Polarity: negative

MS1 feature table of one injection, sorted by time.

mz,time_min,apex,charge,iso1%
125.873,16.10,1.8e1,-,-
1065.759,16.10,1.7e1,-,-
155.868,16.10,1.7e1,-,-
496.098,16.11,1.5e1,-,-
118.924,16.11,1.4e1,-,-
706.604,16.11,1.1e1,-,-
164.834,16.12,4.7e1,-,-
905.681,16.12,1.6e1,-,-
1000.598,16.12,1.2e1,-,-
914.697,16.12,1.2e1,-,-
1078.764,16.13,3.5e1,-,-
123.904,16.13,2.3e1,-,-
805.609,16.13,2.1e1,-,-
890.706,16.13,1.5e1,-,-
452.338,16.13,2.8e1,-,-
409.272,16.13,2.4e1,-,-
249.146,16.13,1.8e1,-,-
886.663,16.13,1.8e1,-,-
832.609,16.13,1.7e1,-,-
493.369,16.13,1.4e1,-,-
1440.013,16.13,7.4e0,-,-
846.612,16.14,5.4e1,-,-
485.290,16.14,5.2e1,-,-
494.108,16.14,5.0e1,-,-
423.279,16.14,2.5e1,-,-
900.655,16.14,1.9e1,-,-
667.504,16.14,1.8e1,-,-
168.838,16.14,1.7e1,-,-
917.668,16.15,3.8e1,-,-
714.163,16.15,1.7e1,-,-
1078.794,16.16,3.9e1,-,-
437.346,16.16,3.2e1,-,-
742.443,16.16,1.9e1,-,-
473.288,16.16,1.5e1,-,-
199.853,16.17,4.4e1,-,-
831.621,16.17,3.5e1,-,-
698.515,16.17,2.7e1,-,-
143.865,16.18,1.4e1,-,-
668.522,16.18,9.8e0,-,-
923.651,16.19,2.5e1,-,-
900.641,16.19,1.7e1,-,-
796.374,16.19,1.6e1,-,-
686.507,16.19,6.1e1,-,-
656.511,16.19,4.4e1,-,-
1029.546,16.19,3.1e1,-,-
293.174,16.19,3.0e1,-,-
737.402,16.19,2.0e1,-,-
170.836,16.19,1.7e1,-,-
844.344,16.20,4.1e1,-,-
705.488,16.20,3.1e1,-,-
931.672,16.20,3.0e1,-,-
905.695,16.20,1.6e1,-,-
164.837,16.21,5.3e1,-,-
844.354,16.21,4.1e1,-,-
773.390,16.22,4.4e1,-,-
575.432,16.22,4.0e1,-,-
885.671,16.22,3.2e1,-,-
543.436,16.22,3.1e1,-,-
321.216,16.22,1.6e1,-,-
772.400,16.23,5.0e1,-,-
117.925,16.23,4.9e1,-,-
132.868,16.23,2.9e1,-,-
848.333,16.23,2.5e1,-,-
700.501,16.23,2.4e1,-,-
817.627,16.23,1.9e1,-,-
718.351,16.23,1.6e1,-,-
628.442,16.24,3.9e1,-,-
134.862,16.24,2.8e1,-,-
609.441,16.24,1.7e1,-,-
875.674,16.24,3.1e1,-,-
943.670,16.24,1.5e1,-,-
1026.552,16.25,4.8e1,-,-
101.932,16.25,3.3e1,-,-
954.620,16.26,1.0e1,-,-
200.856,16.27,6.3e1,-,-
904.679,16.27,6.1e1,-,-
406.272,16.27,5.5e1,-,-
1077.788,16.27,5.5e1,-,-
437.348,16.27,3.5e1,-,-
780.382,16.27,2.4e1,-,-
141.869,16.27,2.4e1,-,-
778.416,16.27,2.3e1,-,-
859.621,16.27,1.6e1,-,-
608.182,16.27,1.4e1,-,-
494.099,16.28,3.5e1,-,-
670.518,16.28,3.0e1,-,-
125.930,16.28,2.4e1,-,-
114.936,16.28,2.0e1,-,-
752.324,16.28,2.0e1,-,-
407.259,16.28,1.9e1,-,-
629.431,16.28,1.4e1,-,-
735.485,16.28,1.4e1,-,-
772.390,16.29,4.4e1,-,-
846.331,16.29,3.9e1,-,-
1064.779,16.29,3.7e1,-,-
630.396,16.29,2.9e1,-,-
917.682,16.29,5.5e1,-,-
468.325,16.29,3.0e1,-,-
153.870,16.29,3.0e1,-,-
667.498,16.29,2.7e1,-,-
118.898,16.29,1.3e1,-,-
1026.548,16.30,5.2e1,-,-
844.358,16.30,4.6e1,-,-
199.849,16.30,3.4e1,-,-
846.348,16.30,3.2e1,-,-
671.498,16.31,2.9e1,-,-
293.178,16.31,2.4e1,-,-
993.578,16.31,1.8e1,-,-
219.840,16.32,5.8e1,-,-
914.670,16.32,2.0e1,-,-
1036.776,16.32,1.6e1,-,-
176.838,16.32,1.4e1,-,-
885.661,16.33,3.1e1,-,-
1030.560,16.33,3.1e1,-,-
886.681,16.33,2.9e1,-,-
1065.760,16.33,2.1e1,-,-
944.713,16.33,2.0e1,-,-
627.442,16.34,5.3e1,-,-
482.330,16.34,4.4e1,-,-
883.668,16.34,2.7e1,-,-
264.164,16.34,2.4e1,-,-
1013.552,16.34,1.5e1,-,-
1028.538,16.35,5.0e1,-,-
144.922,16.35,3.1e1,-,-
925.224,16.35,2.6e1,-,-
123.901,16.35,2.6e1,-,-
698.500,16.35,2.6e1,-,-
923.666,16.35,2.5e1,-,-
325.179,16.35,2.0e1,-,-
221.842,16.36,6.3e1,-,-
809.372,16.36,5.1e1,-,-
715.501,16.36,3.0e1,-,-
409.278,16.36,2.5e1,-,-
241.794,16.36,2.2e1,-,-
135.894,16.36,2.0e1,-,-
486.291,16.36,1.6e1,-,-
773.397,16.37,2.5e1,-,-
339.190,16.37,1.7e1,-,-
535.432,16.37,1.5e1,-,-
1077.795,16.38,6.3e1,-,-
714.488,16.38,5.5e1,-,-
1029.544,16.38,4.1e1,-,-
727.498,16.38,3.3e1,-,-
847.609,16.38,2.5e1,-,-
143.868,16.38,1.3e1,-,-
874.674,16.39,6.3e1,-,-
671.514,16.39,2.5e1,-,-
438.343,16.39,1.9e1,-,-
1050.753,16.39,1.8e1,-,-
249.144,16.40,2.0e1,-,-
134.861,16.40,3.0e1,-,-
125.930,16.40,2.3e1,-,-
125.898,16.41,2.7e1,-,-
1049.755,16.41,2.3e1,-,-
728.514,16.41,2.0e1,-,-
151.877,16.41,1.7e1,-,-
222.838,16.41,1.4e1,-,-
686.503,16.42,4.0e1,-,-
656.496,16.42,3.8e1,-,-
805.623,16.42,2.6e1,-,-
809.383,16.43,3.4e1,-,-
811.385,16.43,3.0e1,-,-
671.500,16.43,2.9e1,-,-
714.478,16.44,5.8e1,1,53
1034.747,16.44,1.6e1,-,-
1030.552,16.45,2.2e1,-,-
158.847,16.45,1.1e1,-,-
221.838,16.46,5.5e1,-,-
199.846,16.46,2.8e1,-,-
913.670,16.46,2.6e1,-,-
658.154,16.46,2.4e1,-,-
945.688,16.46,2.3e1,-,-
585.407,16.46,1.8e1,-,-
1064.763,16.46,5.4e1,-,-
795.587,16.46,1.8e1,-,-
625.427,16.46,1.4e1,-,-
1107.793,16.46,1.3e1,-,-
614.471,16.47,5.3e1,-,-
134.867,16.47,5.0e1,-,-
808.364,16.47,4.5e1,-,-
1028.556,16.47,4.4e1,-,-
1021.746,16.47,2.2e1,-,-
1064.784,16.48,5.4e1,-,-
991.738,16.48,3.8e1,-,-
727.505,16.48,3.5e1,-,-
681.523,16.48,3.3e1,-,-
293.179,16.48,2.5e1,-,-
125.928,16.48,1.7e1,-,-
1051.761,16.48,1.5e1,-,-
738.329,16.49,1.8e1,-,-
568.436,16.49,1.7e1,-,-
325.179,16.49,1.6e1,-,-
846.604,16.50,4.2e1,-,-
132.870,16.50,3.4e1,-,-
492.103,16.50,2.8e1,-,-
925.219,16.50,2.7e1,-,-
549.477,16.51,4.1e1,-,-
510.356,16.51,3.8e1,-,-
641.453,16.51,3.4e1,-,-
1036.743,16.51,2.6e1,-,-
164.835,16.51,5.1e1,-,-
437.340,16.51,4.4e1,-,-
905.698,16.51,1.9e1,-,-
141.868,16.51,1.6e1,-,-
629.459,16.51,1.3e1,-,-
495.104,16.51,1.0e1,-,-
905.680,16.52,2.8e1,-,-
120.995,16.52,1.6e1,-,-
699.500,16.53,4.5e1,-,-
918.683,16.53,3.8e1,-,-
871.658,16.53,3.7e1,-,-
132.868,16.54,5.0e1,-,-
527.442,16.54,2.7e1,-,-
845.612,16.55,5.6e1,1,74
221.842,16.55,4.3e1,-,-
1050.779,16.55,3.4e1,-,-
926.248,16.55,1.7e1,-,-
883.665,16.56,3.2e1,-,-
930.708,16.57,5.3e1,-,-
699.511,16.57,5.0e1,-,-
101.932,16.57,3.6e1,-,-
158.846,16.57,1.5e1,-,-
411.247,16.57,9.1e0,-,-
574.439,16.57,5.6e1,-,-
612.166,16.57,5.1e1,-,-
113.926,16.57,3.3e1,-,-
713.177,16.57,3.1e1,-,-
999.696,16.57,1.9e1,-,-
1171.791,16.57,1.0e1,-,-
144.923,16.58,4.2e1,-,-
200.855,16.58,4.1e1,-,-
817.587,16.58,4.0e1,-,-
1036.770,16.58,3.9e1,-,-
494.110,16.58,2.5e1,-,-
934.679,16.58,2.4e1,-,-
141.870,16.58,1.2e1,-,-
808.377,16.59,3.0e1,-,-
829.623,16.59,1.9e1,-,-
991.751,16.60,5.3e1,-,-
698.501,16.60,4.6e1,-,-
293.184,16.60,2.4e1,-,-
670.510,16.61,6.0e1,-,-
889.687,16.61,5.6e1,1,47
1065.790,16.61,4.6e1,-,-
406.277,16.61,3.7e1,-,-
325.182,16.62,2.6e1,-,-
1008.727,16.62,2.4e1,-,-
1006.740,16.62,2.1e1,-,-
681.514,16.62,4.5e1,-,-
132.866,16.62,4.4e1,-,-
914.680,16.62,3.0e1,-,-
507.388,16.62,2.1e1,-,-
1437.984,16.62,2.1e1,-,-
940.727,16.62,1.8e1,-,-
125.898,16.62,1.5e1,-,-
1035.748,16.63,5.9e1,-,-
913.660,16.63,4.8e1,-,-
931.684,16.64,5.2e1,-,-
871.674,16.64,3.8e1,-,-
925.220,16.64,2.7e1,-,-
1034.730,16.64,2.5e1,-,-
575.436,16.65,2.7e1,-,-
810.371,16.65,2.1e1,-,-
1178.821,16.65,1.4e1,-,-
627.439,16.66,4.3e1,-,-
496.316,16.66,3.7e1,-,-
1050.766,16.66,3.5e1,-,-
905.673,16.66,3.1e1,-,-
1169.783,16.66,2.2e1,-,-
1439.978,16.67,2.5e1,-,-
899.669,16.68,5.8e1,-,-
1120.816,16.68,2.2e1,1,109
1080.779,16.68,3.8e1,-,-
941.721,16.68,2.8e1,-,-
951.665,16.68,2.1e1,-,-
1134.829,16.68,1.7e1,-,-
1000.747,16.68,1.4e1,-,-
114.934,16.68,1.3e1,-,-
883.659,16.69,4.5e1,-,-
563.433,16.69,4.4e1,-,-
816.599,16.69,3.5e1,-,-
860.641,16.69,2.6e1,-,-
945.686,16.70,3.9e1,-,-
806.628,16.70,2.4e1,-,-
325.184,16.70,2.3e1,-,-
494.099,16.70,2.2e1,-,-
1179.818,16.70,2.1e1,-,-
1105.818,16.70,2.0e1,-,-
913.668,16.71,6.2e1,-,-
1019.742,16.71,2.8e1,-,-
135.893,16.71,2.4e1,-,-
1149.822,16.71,2.0e1,-,-
934.674,16.71,2.0e1,-,-
125.898,16.71,1.3e1,-,-
485.274,16.72,3.8e1,-,-
1033.764,16.72,3.3e1,-,-
971.708,16.72,2.3e1,-,-
961.689,16.72,2.0e1,-,-
845.599,16.73,4.8e1,-,-
134.862,16.73,3.9e1,-,-
468.335,16.73,3.4e1,-,-
806.617,16.73,3.2e1,-,-
136.989,16.73,3.0e1,-,-
1177.819,16.73,2.5e1,-,-
249.157,16.73,2.2e1,-,-
153.869,16.73,1.8e1,-,-
999.733,16.73,1.7e1,-,-
839.595,16.73,1.6e1,-,-
200.855,16.73,4.6e1,-,-
395.256,16.73,3.0e1,-,-
761.597,16.73,2.2e1,-,-
830.623,16.73,1.7e1,-,-
872.666,16.74,5.0e1,-,-
831.602,16.74,4.2e1,-,-
406.269,16.74,3.9e1,-,-
795.595,16.74,3.2e1,-,-
803.594,16.74,3.2e1,-,-
805.598,16.74,3.0e1,-,-
920.674,16.74,2.6e1,-,-
912.621,16.74,2.5e1,-,-
1107.804,16.74,1.7e1,-,-
789.556,16.75,6.3e1,1,57
991.750,16.75,5.9e1,-,-
943.720,16.75,5.7e1,-,-
423.324,16.75,5.4e1,-,-
1005.734,16.75,3.2e1,-,-
832.627,16.75,2.3e1,-,-
1121.823,16.75,2.1e1,-,-
719.604,16.75,1.6e1,-,-
1149.839,16.76,2.7e1,-,-
911.678,16.76,2.7e1,-,-
713.180,16.77,2.1e1,-,-
957.720,16.78,3.6e1,-,-
144.921,16.78,3.3e1,-,-
1075.770,16.78,2.1e1,-,-
1184.788,16.78,1.5e1,-,-
1022.754,16.79,3.0e1,-,-
1107.782,16.79,2.4e1,-,-
629.437,16.79,2.1e1,-,-
953.690,16.79,2.7e1,-,-
701.538,16.79,2.0e1,-,-
164.838,16.80,3.5e1,-,-
949.656,16.80,2.0e1,-,-
714.499,16.81,5.0e1,-,-
144.923,16.81,3.5e1,-,-
293.184,16.81,2.3e1,-,-
914.668,16.82,5.0e1,-,-
859.618,16.82,4.9e1,-,-
693.523,16.82,4.9e1,-,-
919.678,16.82,4.5e1,-,-
725.583,16.82,2.6e1,-,-
769.504,16.82,1.6e1,-,-
979.689,16.83,5.9e1,-,-
1036.761,16.83,5.4e1,-,-
845.627,16.83,4.6e1,-,-
542.428,16.83,3.7e1,-,-
639.484,16.83,3.3e1,-,-
798.587,16.83,1.7e1,-,-
886.675,16.84,6.1e1,-,-
568.435,16.84,4.8e1,-,-
1007.725,16.84,3.8e1,-,-
135.893,16.84,3.6e1,-,-
221.843,16.84,2.8e1,-,-
721.524,16.84,2.7e1,-,-
806.632,16.84,2.6e1,-,-
713.180,16.84,2.4e1,-,-
1031.756,16.84,1.8e1,-,-
1021.743,16.84,5.7e1,-,-
509.335,16.84,5.1e1,-,-
1033.745,16.84,4.4e1,-,-
612.424,16.84,4.1e1,-,-
574.433,16.84,4.1e1,-,-
890.671,16.84,3.8e1,-,-
627.441,16.84,3.7e1,-,-
905.654,16.84,3.3e1,-,-
799.598,16.84,3.2e1,-,-
881.666,16.84,2.9e1,-,-
1438.002,16.84,2.8e1,-,-
1135.837,16.84,2.7e1,-,-
1097.785,16.84,2.2e1,-,-
480.347,16.84,1.8e1,-,-
727.499,16.85,5.2e1,-,-
1036.775,16.85,4.9e1,1,67
861.630,16.85,4.1e1,-,-
1007.748,16.85,3.4e1,-,-
959.687,16.85,3.3e1,-,-
219.840,16.85,3.2e1,-,-
565.448,16.85,2.6e1,-,-
1120.812,16.85,2.5e1,-,-
947.662,16.85,2.3e1,-,-
1033.761,16.86,5.1e1,-,-
714.504,16.86,4.9e1,-,-
884.675,16.86,2.9e1,-,-
890.687,16.86,2.8e1,-,-
956.731,16.86,2.3e1,-,-
779.602,16.86,2.3e1,-,-
524.368,16.86,2.0e1,-,-
714.180,16.86,1.4e1,-,-
1034.745,16.87,4.3e1,-,-
656.511,16.87,2.7e1,-,-
